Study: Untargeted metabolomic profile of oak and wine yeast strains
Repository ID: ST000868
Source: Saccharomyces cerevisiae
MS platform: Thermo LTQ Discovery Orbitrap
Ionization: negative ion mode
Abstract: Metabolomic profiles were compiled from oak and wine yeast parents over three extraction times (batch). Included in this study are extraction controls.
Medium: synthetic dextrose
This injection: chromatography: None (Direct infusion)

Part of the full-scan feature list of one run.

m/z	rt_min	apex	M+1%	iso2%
163.839	0.41	7.6e4	-	-
163.890	0.41	6.3e4	-	-
196.962	0.41	6.2e4	-	-
72.820	0.41	6.0e4	-	-
163.882	0.41	5.9e4	-	-
72.821	0.41	5.8e4	-	-
154.916	0.41	5.7e4	-	-
238.859	0.41	4.9e4	-	-
655.030	0.42	3.4e5	-	-
655.340	0.42	3.1e5	-	-
654.988	0.42	2.3e5	-	-
163.801	0.42	7.4e4	-	-
163.817	0.42	7.3e4	-	-
163.853	0.42	5.3e4	-	-
72.814	0.42	4.0e4	-	-
655.061	0.43	3.5e5	-	-
655.216	0.43	3.5e5	-	-
655.174	0.43	3.4e5	-	-
326.649	0.43	2.1e5	-	-
163.769	0.43	9.1e4	-	-
163.848	0.43	7.0e4	-	-
72.805	0.43	6.4e4	-	-
655.491	0.43	3.6e5	-	-
655.652	0.43	2.1e5	-	-
163.798	0.43	1.2e5	-	-
163.809	0.43	8.2e4	-	-
72.812	0.43	7.9e4	-	-
163.833	0.43	7.2e4	-	-
655.289	0.44	3.9e5	-	-
655.245	0.44	2.7e5	-	-
655.683	0.44	1.3e5	-	-
326.640	0.44	1.1e5	-	-
163.866	0.44	6.5e4	-	-
72.816	0.44	5.3e4	-	-
655.544	0.45	5.0e5	-	-
655.468	0.45	2.7e5	-	-
163.877	0.45	1.2e5	-	-
655.737	0.45	1.1e5	-	-
72.835	0.45	7.9e4	-	-
163.904	0.45	7.3e4	-	-
72.828	0.45	6.7e4	-	-
72.830	0.45	6.7e4	-	-
163.869	0.45	6.4e4	-	-
163.885	0.45	6.1e4	-	-
72.844	0.45	4.9e4	-	-
72.832	0.45	4.7e4	-	-
72.850	0.45	4.6e4	-	-
654.699	0.46	1.1e5	-	-
72.783	0.46	7.7e4	-	-
292.827	0.46	2.4e4	-	-
163.894	0.47	9.4e4	-	-
72.840	0.47	6.5e4	-	-
72.823	0.47	5.8e4	-	-
72.827	0.47	5.4e4	-	-
163.874	0.47	4.9e4	-	-
72.810	0.47	4.8e4	-	-
72.839	0.47	4.7e4	-	-
72.859	0.47	4.1e4	-	-
163.938	0.47	3.9e4	-	-
72.834	0.47	3.9e4	-	-
163.761	0.47	1.2e5	-	-
163.749	0.47	7.2e4	-	-
655.297	0.48	3.9e5	-	-
163.804	0.48	9.6e4	-	-
327.301	0.48	4.1e4	-	-
655.781	0.49	1.4e5	-	-
163.837	0.49	6.3e4	-	-
163.926	0.49	3.7e4	-	-
93.035	0.49	3.1e4	-	-
163.788	0.50	6.7e4	-	-
395.247	0.50	3.3e4	-	-
87.275	0.50	3.3e4	-	-
173.105	0.50	2.5e4	-	-
654.778	0.51	1.7e5	-	-
163.779	0.51	8.2e4	-	-
125.025	0.51	5.1e4	-	-
699.708	0.51	4.0e4	-	-
163.698	0.51	3.5e4	-	-
163.776	0.51	8.3e4	-	-
72.775	0.51	6.5e4	-	-
654.716	0.52	4.4e5	-	-
654.505	0.52	2.5e5	-	-
654.424	0.52	2.2e5	-	-
326.624	0.52	1.9e5	-	-
163.707	0.52	9.5e4	-	-
163.692	0.52	8.1e4	-	-
72.742	0.52	5.6e4	-	-
143.108	0.52	4.6e4	-	-
654.947	0.53	4.1e5	-	-
163.737	0.53	1.3e5	-	-
655.155	0.54	3.0e5	-	-
163.767	0.54	8.3e4	-	-
72.815	0.54	5.4e4	-	-
655.130	0.55	2.6e5	-	-
655.593	0.55	1.6e5	-	-
163.814	0.55	6.3e4	-	-
72.825	0.55	3.8e4	-	-
81.654	0.55	3.4e4	-	-
654.674	0.56	3.2e5	-	-
654.849	0.56	3.1e5	-	-
